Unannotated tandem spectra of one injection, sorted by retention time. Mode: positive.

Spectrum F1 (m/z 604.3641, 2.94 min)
159.087 676
177.110 735
260.804 646
367.215 632
453.102 735
538.728 632
541.174 646
587.325 676
601.230 676
601.281 661
601.495 999
601.632 646
602.252 720
604.365 749

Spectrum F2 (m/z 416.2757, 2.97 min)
115.055 523
170.059 409
217.048 438
217.080 457
235.092 485
281.080 571
284.202 428
340.132 504
349.065 409
359.728 609
375.202 428
399.143 447
405.186 447
416.277 999

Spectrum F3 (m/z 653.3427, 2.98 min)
92.859 243
151.040 187
293.125 233
319.069 215
331.162 238
348.103 210
375.125 201
460.282 233
559.251 280
575.216 201
589.075 210
649.655 261
651.401 210
653.333 999

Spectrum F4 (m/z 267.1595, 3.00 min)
91.035 78
119.064 71
142.152 71
151.079 75
156.002 92
171.115 76
179.060 87
207.130 83
208.139 88
226.021 70
229.214 105
265.052 81
265.142 98
267.157 999

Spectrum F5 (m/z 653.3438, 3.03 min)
187.087 124
206.197 121
263.111 126
267.155 133
269.287 121
295.194 121
343.097 172
353.194 129
615.029 160
644.253 138
650.330 136
651.359 126
651.818 129
653.334 999

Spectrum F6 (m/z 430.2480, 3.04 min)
123.041 361
137.056 276
139.981 319
147.077 269
159.037 333
203.142 354
219.108 269
227.063 319
282.908 305
325.091 290
376.916 283
400.142 376
424.182 347
430.244 999

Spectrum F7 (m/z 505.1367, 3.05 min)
135.110 164
167.062 156
211.163 195
225.112 153
249.038 146
274.110 146
289.101 167
471.909 164
477.129 206
478.988 160
489.226 149
497.071 156
503.258 174
505.129 999

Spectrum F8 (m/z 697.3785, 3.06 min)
140.026 693
161.064 709
197.080 757
227.171 676
256.200 725
275.142 709
291.156 725
315.332 725
330.279 886
341.120 854
534.183 757
567.590 902
609.676 773
652.067 999

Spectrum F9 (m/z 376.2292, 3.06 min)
133.061 280
166.083 310
181.084 315
185.170 333
217.140 625
245.126 999
247.141 275
262.156 286
263.133 450
311.099 304
317.052 286
340.180 315
373.908 286
374.218 438

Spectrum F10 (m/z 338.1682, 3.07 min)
166.089 727
188.104 636
196.874 651
245.046 696
247.129 696
274.113 620
277.047 984
305.904 802
307.183 696
311.193 999
312.659 817
320.058 711
334.812 862
335.661 651

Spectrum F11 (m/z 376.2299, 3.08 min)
120.081 403
132.099 451
217.141 759
219.126 519
233.165 471
243.066 413
245.131 999
246.132 451
249.088 557
261.120 461
263.143 643
341.205 528
358.224 528
373.866 586

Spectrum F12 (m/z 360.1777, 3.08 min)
122.946 168
152.060 209
199.180 585
207.095 150
227.179 287
245.040 164
283.193 188
310.092 157
319.190 164
321.241 164
337.955 209
343.171 178
349.192 215
360.174 999

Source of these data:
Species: Homo sapiens
Instrument: maXis
Preparation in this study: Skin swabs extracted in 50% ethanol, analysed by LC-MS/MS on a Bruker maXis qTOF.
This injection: time: day 3; material: facial skin swab
Study: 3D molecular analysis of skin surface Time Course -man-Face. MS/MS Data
